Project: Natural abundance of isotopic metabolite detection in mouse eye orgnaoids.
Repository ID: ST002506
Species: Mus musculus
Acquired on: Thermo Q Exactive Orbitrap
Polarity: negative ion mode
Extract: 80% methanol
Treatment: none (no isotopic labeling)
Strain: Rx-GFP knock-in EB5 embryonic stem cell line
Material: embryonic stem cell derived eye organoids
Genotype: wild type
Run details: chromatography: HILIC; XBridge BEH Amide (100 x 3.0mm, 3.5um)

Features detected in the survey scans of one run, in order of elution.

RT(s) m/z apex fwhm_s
186 491.0663 4.7e5 7
186 306.9071 4.6e5 8
186 272.9458 4.5e5 10
186 601.0456 4.1e5 5
186 154.0636 3.9e5 8
186 292.9090 3.6e5 15
186 295.1550 3.3e5 10
186 295.2643 3.2e5 10
186 629.0828 3.2e5 5
186 377.0736 3.2e5 10
186 487.0523 3.1e5 10
186 416.0223 2.9e5 8
186 307.2643 2.8e5 8
186 253.1446 2.6e5 16
186 318.9329 2.6e5 8
186 236.9877 2.3e5 7
186 292.1377 2.2e5 8
186 274.1270 2.2e5 8
186 339.3273 2.1e5 10
186 379.2259 2.0e5 10
186 327.2331 1.7e5 7
186 331.2644 1.6e5 7
186 797.1697 1.3e5 11
187 273.2070 8.7e5 8
187 195.1390 6.7e5 10
187 488.2377 6.7e5 8
187 288.9149 6.3e5 11
187 389.2910 5.3e5 8
187 301.2172 4.5e5 10
187 112.9803 3.0e5 13
187 567.5369 2.9e5 7
187 343.2854 2.8e5 10
187 363.2518 2.4e5 8
187 365.3424 1.8e5 12
187 70.8177 1.8e5 8
187 294.1756 1.5e5 31
187 871.1902 1.4e5 15
187 242.0559 1.4e5 18
189 239.2016 8.6e5 15
189 555.0625 8.5e5 7
189 112.9813 8.2e5 8
189 539.5034 7.5e5 7
189 237.1496 7.3e5 8
189 171.1027 7.1e5 8
189 697.4723 6.6e5 7
189 191.9680 6.5e5 11
189 269.1310 6.1e5 10
189 283.2777 4.2e5 11
189 165.0782 3.7e5 61
189 177.0921 3.7e5 10
189 191.1078 3.4e5 10
189 630.4880 2.5e5 7
189 113.1119 2.5e5 13
189 299.0690 2.0e5 15
189 291.1598 1.7e5 8
189 151.0612 1.7e5 88
189 283.3902 1.7e5 7
189 203.1497 1.7e5 38
189 419.2392 1.4e5 8
189 209.1546 1.3e5 15
189 165.0668 1.2e5 55
191 511.4726 7.9e5 7
191 362.9408 7.2e5 8
191 204.9704 7.2e5 10
191 351.2208 7.2e5 10
191 337.1690 6.9e5 10
191 315.2542 5.9e5 15
191 400.9096 4.8e5 8
191 63.8096 4.0e5 8
191 187.0975 4.0e5 10
191 168.9521 3.7e5 11
191 175.9941 3.5e5 11
191 278.8536 3.4e5 10
191 397.2448 2.7e5 10
191 170.9477 2.6e5 10
191 449.1736 2.4e5 7
191 385.1661 2.4e5 10
191 536.8835 2.2e5 7
191 210.9722 1.4e5 7
191 299.2023 1.4e5 11
191 122.0247 1.3e5 38
191 336.2229 1.3e5 35
191 148.0711 1.1e5 66
191 131.0351 9.3e4 30
192 112.9815 8.2e5 13
192 112.9896 8.2e5 18
192 112.9887 8.0e5 15
192 417.0477 7.6e5 7
192 371.0595 6.4e5 8
192 113.0174 4.4e5 13
192 773.5397 4.2e5 21
192 199.1340 3.9e5 13
192 354.2475 3.8e5 8
192 226.1447 3.7e5 8
192 223.1339 3.6e5 11
192 520.9099 3.3e5 8
192 342.2473 2.6e5 7
192 338.8961 2.5e5 8
192 164.9508 2.5e5 10
192 249.1131 2.4e5 8
